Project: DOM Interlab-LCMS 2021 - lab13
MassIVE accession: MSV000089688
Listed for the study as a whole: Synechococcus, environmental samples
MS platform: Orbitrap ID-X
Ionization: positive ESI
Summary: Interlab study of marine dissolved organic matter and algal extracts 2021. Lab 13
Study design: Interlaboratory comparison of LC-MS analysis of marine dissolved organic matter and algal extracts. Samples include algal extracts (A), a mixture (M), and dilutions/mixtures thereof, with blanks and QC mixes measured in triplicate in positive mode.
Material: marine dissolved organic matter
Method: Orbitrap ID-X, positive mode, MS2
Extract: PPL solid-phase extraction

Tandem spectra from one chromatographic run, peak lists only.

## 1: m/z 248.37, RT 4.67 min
mz,intensity
85.04,60
105.14,49
119.20,107
161.26,81
173.54,144
175.26,139
188.29,80
189.28,107
189.29,241
190.30,109
203.32,362
204.30,287
205.34,92
217.31,999
231.34,334
231.38,140
232.31,186
232.33,151

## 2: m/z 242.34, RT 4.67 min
mz,intensity
70.13,32
100.17,367
121.18,46
132.10,43
138.26,128
160.13,59
164.23,37
168.23,64
182.26,156
182.30,30
196.29,37
224.31,42
224.39,63
242.34,110
242.36,297
242.38,39
242.39,70
242.42,999

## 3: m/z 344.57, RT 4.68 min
mz,intensity
87.13,32
89.15,999
90.15,31
130.22,22
133.22,709
134.22,32
177.29,179
221.36,29
239.39,32
283.46,39
327.53,588
328.53,85

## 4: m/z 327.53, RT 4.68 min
mz,intensity
87.13,29
89.15,999
90.15,26
99.08,25
133.22,535
134.22,21
177.29,114
239.39,31
283.46,32
310.44,25
311.42,23
327.40,80
327.48,43
327.53,145

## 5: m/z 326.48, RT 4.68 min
mz,intensity
87.13,82
89.15,999
99.08,98
133.22,589
175.28,50
177.29,162
201.26,48
203.31,49
233.27,42
238.42,42
308.42,79
308.49,41
309.45,103
326.45,63
326.48,228
326.50,91
326.52,462
326.55,248

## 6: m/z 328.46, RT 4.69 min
mz,intensity
89.15,999
90.15,404
99.08,241
133.22,508
134.22,371
173.54,140
275.40,292
293.39,194
293.43,200
310.44,176
311.42,205
311.46,256
328.41,156
328.46,171
328.48,247
328.50,614
328.52,207
328.54,445

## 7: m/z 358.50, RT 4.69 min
mz,intensity
89.15,138
114.20,85
116.19,94
133.22,129
147.24,135
217.30,90
277.38,111
295.41,118
305.41,112
323.40,42
323.43,176
327.53,189
341.46,151
358.50,89
358.52,149
358.56,999
358.62,121

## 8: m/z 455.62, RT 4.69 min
mz,intensity
357.45,236
375.48,317
375.52,334
392.53,233
393.51,310
403.50,422
403.54,390
420.55,418
421.49,162
421.53,832
421.57,721
437.59,402
438.58,464
438.61,334
439.56,639
439.60,355
455.62,812
455.66,999

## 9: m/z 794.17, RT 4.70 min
mz,intensity
116.19,106
138.19,173
142.23,414
144.21,107
146.85,125
168.23,133
173.54,150
186.26,112
187.29,999
253.37,214
290.46,387
291.46,110
330.49,641
473.69,117
576.86,392
762.11,138
794.17,451
794.23,247

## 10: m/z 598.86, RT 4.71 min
mz,intensity
110.17,55
124.20,142
125.18,124
142.23,283
149.21,21
166.25,52
173.54,71
173.55,76
184.28,999
185.28,114
216.34,89
234.87,21
319.16,22
545.71,23
563.74,28
580.78,30
598.82,35
598.87,31

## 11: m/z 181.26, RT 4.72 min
mz,intensity
55.07,153
79.13,510
91.14,330
93.16,596
107.16,304
107.19,251
117.09,346
117.19,308
121.18,289
135.21,999
140.13,123
140.17,168
163.24,429
173.54,229
181.22,118
181.27,523
181.28,121
181.28,148

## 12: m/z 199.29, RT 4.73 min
mz,intensity
55.07,68
79.13,227
85.11,80
91.14,313
93.16,865
95.14,26
107.16,193
107.19,179
117.19,303
119.20,31
121.18,146
125.22,32
135.21,999
145.21,105
153.24,160
163.24,645
181.27,116
199.29,498

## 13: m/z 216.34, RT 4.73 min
mz,intensity
79.13,48
85.11,32
91.14,104
93.16,382
107.16,56
107.19,65
117.19,119
121.18,38
135.21,529
145.21,53
153.24,164
163.24,418
181.27,222
199.29,999
216.34,26

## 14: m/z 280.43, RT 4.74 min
mz,intensity
146.20,82
148.26,68
171.22,70
174.23,21
174.30,96
175.27,71
202.32,205
220.28,32
220.35,107
234.38,76
248.37,105
262.37,65
262.40,214
280.37,103
280.40,163
280.43,999
280.47,620
280.50,95

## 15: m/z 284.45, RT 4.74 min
mz,intensity
59.11,274
87.13,48
89.15,178
103.14,34
117.17,999
133.22,148
161.24,51
207.33,37
210.36,89
225.29,35
266.41,51
267.41,257
284.42,47
284.44,264
284.47,232
284.50,41
284.58,49

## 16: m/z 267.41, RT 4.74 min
mz,intensity
59.11,434
87.13,39
89.15,212
103.14,22
117.17,999
133.22,114
137.22,41
165.27,40
173.54,41
204.30,44
207.32,71
208.30,44
235.34,74
249.37,44
250.36,82
267.40,200
267.44,172

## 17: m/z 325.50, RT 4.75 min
mz,intensity
155.19,12
171.26,21
173.54,18
203.31,21
245.31,13
251.39,309
252.39,25
259.34,20
266.40,26
266.43,220
267.43,20
293.40,24
295.42,27
308.42,19
310.46,161
325.46,40
325.50,999
325.54,36

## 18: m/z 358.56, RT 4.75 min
mz,intensity
87.13,315
89.15,661
103.14,999
131.20,130
133.22,516
147.21,132
175.27,101
177.29,96
207.33,93
235.35,78
295.47,88
323.43,84
323.49,59
341.52,517
342.52,89
358.56,197
358.58,89
358.65,33

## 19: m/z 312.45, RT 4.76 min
mz,intensity
74.10,140
95.18,125
133.23,106
152.22,92
161.26,178
175.29,104
176.23,94
193.31,130
202.32,91
203.31,85
220.35,159
248.37,210
266.40,690
294.43,169
312.45,999
312.49,446
312.53,592

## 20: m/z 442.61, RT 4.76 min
mz,intensity
111.15,242
129.18,233
173.55,230
331.41,162
345.44,215
345.48,277
349.44,218
363.47,483
363.50,224
373.50,265
377.46,151
381.50,454
391.49,422
391.53,547
409.52,999
409.55,586
427.55,455
427.58,259

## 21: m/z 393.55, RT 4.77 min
mz,intensity
126.18,101
149.17,64
150.18,53
315.45,162
333.48,79
343.47,109
347.51,54
349.49,61
361.50,186
375.49,192
375.53,268
376.47,58
376.52,132
377.51,102
393.52,338
393.56,999
393.59,601
393.63,140

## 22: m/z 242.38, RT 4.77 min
mz,intensity
80.13,79
81.15,26
88.13,95
93.16,43
95.18,163
102.16,20
105.17,21
108.19,37
122.22,999
123.20,29
126.18,40
150.24,119
168.27,58
182.30,828
210.32,29
242.38,548

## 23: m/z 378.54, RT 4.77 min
mz,intensity
112.19,43
173.54,48
232.31,168
250.33,221
280.47,999
281.47,165
301.42,27
319.45,32
333.48,34
337.47,30
347.47,43
361.40,24
361.50,80
378.49,35
378.54,356
378.57,363
378.60,814

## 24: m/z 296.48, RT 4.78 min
mz,intensity
127.16,15
162.26,112
222.37,49
236.40,21
246.36,23
264.38,23
264.42,26
278.38,29
278.41,36
278.45,53
279.41,37
280.40,25
296.41,39
296.45,392
296.48,999
296.52,155
296.55,34

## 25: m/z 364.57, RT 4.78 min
mz,intensity
124.23,28
127.16,10
305.42,24
314.49,20
319.45,18
332.51,211
333.44,70
333.47,34
333.52,42
346.47,22
346.54,18
347.47,65
347.50,45
364.50,93
364.54,217
364.57,999
364.61,35

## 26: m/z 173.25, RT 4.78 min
mz,intensity
55.11,47
67.12,576
71.12,294
79.13,164
85.15,999
95.14,389
113.17,323
123.17,508
127.20,388
141.19,94
155.22,59
159.22,80
173.24,21
173.25,30

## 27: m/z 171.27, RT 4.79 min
mz,intensity
55.07,39
55.11,97
72.12,224
79.13,84
81.15,165
83.17,69
89.16,147
91.14,92
93.16,426
95.14,125
107.19,591
111.19,235
125.22,517
135.21,267
153.24,999
171.27,57
171.32,278

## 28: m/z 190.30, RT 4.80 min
mz,intensity
67.12,65
71.12,44
85.15,167
95.14,78
113.17,97
121.21,77
123.17,193
127.20,174
134.23,51
141.19,43
149.17,286
155.22,92
159.22,62
172.26,264
173.25,159
190.29,723
190.31,134
190.35,999

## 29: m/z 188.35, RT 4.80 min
mz,intensity
57.13,105
58.12,56
86.18,206
91.02,10
93.16,56
100.21,197
107.19,71
125.22,90
132.23,152
142.30,266
146.86,11
153.24,262
160.23,36
171.27,90
188.26,52
188.29,70
188.33,326
188.35,999

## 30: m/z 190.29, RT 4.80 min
mz,intensity
67.12,80
71.12,46
85.15,162
95.14,79
113.17,104
121.15,46
121.21,67
123.17,185
127.20,157
145.22,50
149.17,298
155.22,100
159.22,84
172.26,259
173.25,184
190.29,789
190.31,193
190.35,999

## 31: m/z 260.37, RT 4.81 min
mz,intensity
81.15,36
121.18,34
142.17,107
143.18,116
144.17,36
161.26,34
173.55,45
179.28,63
200.34,30
207.31,38
210.28,98
225.30,42
225.34,38
243.33,34
260.39,123
260.40,39
260.42,999
260.46,569

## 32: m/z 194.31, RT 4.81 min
mz,intensity
58.12,77
59.11,999
60.11,318
106.17,77
107.19,151
112.08,127
135.18,383
136.21,180
148.22,121
149.21,116
153.24,147
173.54,87
176.25,103
194.24,69
194.27,490
194.31,799
194.35,134
194.38,118

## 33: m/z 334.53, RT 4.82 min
mz,intensity
85.11,4
176.32,87
290.50,16
303.43,13
316.44,32
316.50,16
317.46,16
334.46,19
334.50,70
334.53,999
334.57,20

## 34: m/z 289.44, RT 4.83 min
mz,intensity
214.32,33
229.36,133
242.34,46
257.38,999
258.39,32
271.38,127
289.41,117
289.44,333
289.48,22

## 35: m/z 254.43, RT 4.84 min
mz,intensity
69.10,12
81.15,24
107.19,30
114.20,41
128.13,11
173.54,31
194.27,35
194.35,33
198.28,66
218.37,145
222.30,77
236.36,33
236.40,170
254.35,51
254.37,25
254.39,77
254.43,999
254.46,39

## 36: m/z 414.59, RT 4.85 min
mz,intensity
239.39,451
275.36,207
289.39,211
303.39,256
317.42,313
317.45,249
321.42,279
335.44,599
345.48,221
349.44,194
353.47,492
363.47,612
363.50,364
381.46,127
381.50,999
381.53,390
399.49,129
399.52,579

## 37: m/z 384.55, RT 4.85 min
mz,intensity
169.22,405
303.42,468
321.45,312
331.45,538
349.47,999
366.48,472
367.50,632
368.50,321
384.54,530
384.58,804

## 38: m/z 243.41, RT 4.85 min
mz,intensity
69.14,34
70.13,208
86.18,323
130.21,999
243.35,116
243.39,33
243.41,86

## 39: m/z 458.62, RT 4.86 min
mz,intensity
173.54,245
359.47,354
363.47,185
377.50,469
387.49,235
387.53,210
395.53,356
405.52,489
405.56,325
409.52,190
423.51,200
423.55,999
423.58,401
424.55,182
441.58,570
458.62,246
458.65,453
458.68,142

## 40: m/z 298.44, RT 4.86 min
mz,intensity
59.11,245
103.14,169
103.18,157
117.17,999
131.16,26
161.24,33
223.34,98
235.35,54
248.34,32
280.40,38
281.40,62
281.42,33
298.42,72
298.44,40
298.46,139
298.48,106
298.50,231
298.53,101

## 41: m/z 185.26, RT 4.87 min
mz,intensity
55.07,111
57.09,168
67.12,117
69.10,609
69.14,115
79.13,101
85.04,120
97.16,227
107.19,95
111.15,108
111.17,108
121.22,86
125.18,999
125.20,159
127.16,87
167.27,120
185.26,400
185.28,96

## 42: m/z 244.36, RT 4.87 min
mz,intensity
70.13,125
71.14,61
86.18,213
87.19,67
99.14,65
111.15,50
130.22,301
131.22,292
146.84,33
146.86,29
156.26,65
226.33,61
227.32,65
244.34,114
244.36,101
244.38,317
244.41,999
244.43,57

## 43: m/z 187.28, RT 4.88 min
mz,intensity
55.11,145
67.12,190
81.15,420
88.11,285
95.14,614
95.18,198
109.17,436
112.16,240
123.17,88
123.20,231
127.20,406
137.20,422
141.23,401
155.22,999
173.54,162
187.28,205
187.30,200
187.31,984

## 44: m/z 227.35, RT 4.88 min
mz,intensity
84.16,300
85.17,184
86.18,65
93.16,100
107.19,57
111.15,69
121.18,90
123.20,102
125.18,60
126.14,38
149.21,70
164.10,40
167.24,97
181.26,72
209.29,72
209.36,68
227.31,63
227.41,999

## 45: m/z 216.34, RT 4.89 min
mz,intensity
69.10,465
71.12,496
91.14,572
95.14,649
99.14,513
131.22,534
141.19,528
145.24,628
146.84,481
155.22,641
159.24,827
159.25,475
160.23,999
173.27,691
173.28,592
173.54,626
178.26,580
187.31,977

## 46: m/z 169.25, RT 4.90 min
mz,intensity
55.07,118
57.09,97
67.12,119
69.10,321
81.15,375
83.13,96
85.15,130
95.14,120
95.18,523
99.18,162
109.17,730
111.15,846
123.20,761
127.20,513
141.23,999
151.23,186
169.24,578
169.25,875

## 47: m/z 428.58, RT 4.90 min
mz,intensity
89.15,289
99.14,271
111.15,228
173.54,266
329.43,251
347.46,594
365.49,428
375.48,564
375.52,349
393.47,162
393.51,999
393.54,511
411.54,697
411.63,507
412.54,231
428.58,461
428.61,292

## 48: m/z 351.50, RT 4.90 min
mz,intensity
273.38,388
290.39,403
291.41,435
304.42,412
308.42,501
318.45,394
319.43,504
321.43,544
321.46,557
322.41,496
322.45,420
335.46,730
335.49,704
336.44,999
336.48,926
337.46,577

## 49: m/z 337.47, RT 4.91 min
mz,intensity
173.54,108
231.34,98
259.36,85
277.39,107
288.37,84
292.41,101
305.42,223
305.45,115
306.40,118
319.45,332
319.48,125
320.43,174
320.47,119
337.47,765
337.51,999
337.55,384

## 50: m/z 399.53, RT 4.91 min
mz,intensity
111.15,40
129.18,32
231.33,31
297.36,42
301.41,31
319.43,63
337.46,51
347.46,57
365.45,32
365.48,124
365.52,30
367.47,153
382.49,30
382.53,46
383.51,75
399.53,999
399.58,79
399.61,40

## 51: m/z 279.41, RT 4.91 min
mz,intensity
124.20,56
149.17,156
201.25,86
219.27,264
219.33,78
233.36,88
234.34,56
247.35,109
247.39,104
251.39,51
261.38,488
261.42,141
262.37,57
262.40,74
279.37,837
279.41,999
279.45,460
279.49,75

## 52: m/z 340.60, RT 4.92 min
mz,intensity
69.14,31
96.18,171
113.22,87
114.20,229
209.37,471
210.38,35
226.42,69
227.40,237
228.39,20
322.57,856
323.57,120
340.60,999

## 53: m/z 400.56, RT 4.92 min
mz,intensity
273.38,269
287.38,264
301.41,350
305.40,262
319.40,155
319.43,416
337.46,417
347.46,545
347.49,306
365.45,376
365.49,947
365.52,302
366.49,273
383.48,244
383.51,690
400.53,999
400.56,238
400.61,700

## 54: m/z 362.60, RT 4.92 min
mz,intensity
232.31,24
250.33,31
281.38,25
299.41,21
303.44,20
309.40,29
321.46,23
327.43,38
327.47,21
331.46,37
345.49,39
362.48,24
362.50,32
362.52,138
362.56,295
362.60,999

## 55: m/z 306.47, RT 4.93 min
mz,intensity
96.18,123
173.54,143
215.33,162
216.34,144
229.36,282
247.35,206
247.39,156
257.39,138
261.42,165
263.48,116
275.38,115
275.41,999
289.41,213
289.44,938
290.39,109
290.43,156

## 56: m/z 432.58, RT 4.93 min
mz,intensity
291.37,324
305.40,311
319.40,286
333.43,303
337.43,370
351.46,550
355.45,316
365.45,297
369.48,630
379.48,821
379.51,646
397.51,999
397.54,667
415.53,593
415.56,463
432.60,690
432.63,960
432.67,698

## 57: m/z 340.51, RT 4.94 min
mz,intensity
69.14,24
96.18,116
113.22,59
114.20,148
209.37,391
226.42,57
227.40,192
228.39,19
322.57,788
323.57,28
340.60,999

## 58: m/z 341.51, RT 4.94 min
mz,intensity
96.18,88
97.18,50
113.22,52
114.20,135
114.22,24
115.21,64
209.37,155
210.38,299
226.42,22
227.40,81
227.42,37
228.40,138
323.57,791
341.46,33
341.51,24
341.60,999

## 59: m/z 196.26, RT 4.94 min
mz,intensity
55.07,66
55.11,91
73.01,302
91.04,208
95.14,121
114.08,830
121.17,62
132.11,193
136.21,107
148.21,334
150.24,57
155.22,114
164.23,64
166.24,62
178.26,59
196.26,999
196.29,382
196.33,102

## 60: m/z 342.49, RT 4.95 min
mz,intensity
96.18,85
114.20,97
127.16,24
209.37,92
210.38,153
211.38,158
229.41,90
261.37,59
307.42,89
324.58,741
325.45,73
342.49,88
342.51,94
342.53,113
342.55,81
342.57,80
342.60,999

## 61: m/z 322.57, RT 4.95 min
mz,intensity
114.20,64
209.37,184
246.36,53
273.39,81
274.38,49
281.43,124
291.39,65
291.42,130
305.42,66
305.45,97
306.44,71
322.45,131
322.48,188
322.52,999
322.56,123
322.57,191

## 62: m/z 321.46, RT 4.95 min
mz,intensity
98.16,142
229.32,64
244.34,65
261.38,210
262.37,53
276.40,58
281.43,120
289.41,180
290.39,51
303.43,231
304.42,153
304.46,52
321.43,70
321.46,999
321.50,818
321.54,187

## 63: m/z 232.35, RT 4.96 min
mz,intensity
55.07,87
55.11,96
83.13,92
85.11,999
87.13,92
99.14,568
109.17,99
115.15,339
137.20,485
155.22,471
165.22,301
183.25,708
197.28,73
201.28,469
215.30,234
232.33,76
232.36,215
232.40,675

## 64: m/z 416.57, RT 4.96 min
mz,intensity
239.39,229
303.39,209
317.42,210
321.41,198
331.41,102
335.44,437
349.44,192
353.47,381
363.47,461
363.50,312
367.47,202
381.50,999
381.53,368
382.50,204
399.52,429
416.59,192
416.62,508
416.66,121

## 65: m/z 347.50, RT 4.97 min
mz,intensity
214.32,25
241.34,165
242.34,64
255.37,48
273.39,21
283.39,58
287.42,51
315.45,999
316.45,170
347.47,34
347.50,455
347.54,44

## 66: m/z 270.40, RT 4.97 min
mz,intensity
95.18,268
107.19,308
111.15,260
167.24,256
173.55,360
195.29,311
212.30,278
212.37,260
219.32,272
222.30,310
223.28,334
226.33,278
236.40,262
237.35,278
240.32,999
254.43,405
255.38,490

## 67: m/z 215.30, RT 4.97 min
mz,intensity
55.07,251
67.12,153
81.15,188
85.11,788
91.14,182
93.16,255
95.14,338
95.18,182
99.14,325
109.17,319
115.15,341
119.20,173
123.17,157
137.20,999
137.23,188
155.22,551
165.22,326
215.34,151

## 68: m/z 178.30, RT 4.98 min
mz,intensity
91.14,25
119.17,32
123.19,103
132.17,20
132.21,34
136.21,97
137.23,25
148.22,51
149.23,28
150.24,54
160.23,103
162.25,65
163.26,110
173.54,103
178.23,67
178.26,194
178.30,999
178.34,131

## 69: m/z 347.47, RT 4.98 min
mz,intensity
241.34,165
242.34,59
255.37,47
273.39,27
283.39,55
287.42,47
315.45,999
316.45,141
330.47,21
347.47,67
347.50,539
347.54,89

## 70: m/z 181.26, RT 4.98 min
mz,intensity
79.13,188
91.14,160
93.16,255
95.14,159
99.06,141
107.19,148
111.15,121
117.09,345
119.20,171
121.18,326
135.21,619
140.13,122
141.19,155
157.21,195
163.24,226
181.27,999
181.28,330
181.30,126

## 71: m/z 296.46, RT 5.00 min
mz,intensity
87.13,392
89.15,484
103.14,999
131.20,297
133.22,184
147.21,134
175.27,157
177.29,146
191.28,125
204.30,95
238.22,124
251.40,190
264.38,292
279.42,403
296.44,339
296.46,203
296.48,909
296.52,304

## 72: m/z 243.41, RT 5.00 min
mz,intensity
70.13,523
86.18,305
130.21,999
243.41,143

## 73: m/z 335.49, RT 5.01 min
mz,intensity
120.20,46
229.32,143
230.33,92
243.35,63
271.38,77
275.41,60
303.43,996
304.42,47
304.44,129
317.46,71
318.41,44
318.45,62
335.46,162
335.49,999
335.53,429
335.57,47

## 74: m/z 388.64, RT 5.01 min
mz,intensity
87.13,44
89.15,999
90.15,39
133.22,724
134.22,30
173.54,22
177.29,224
221.36,40
283.46,44
327.53,48
353.47,22
371.60,607
372.60,103
388.60,31
388.64,28
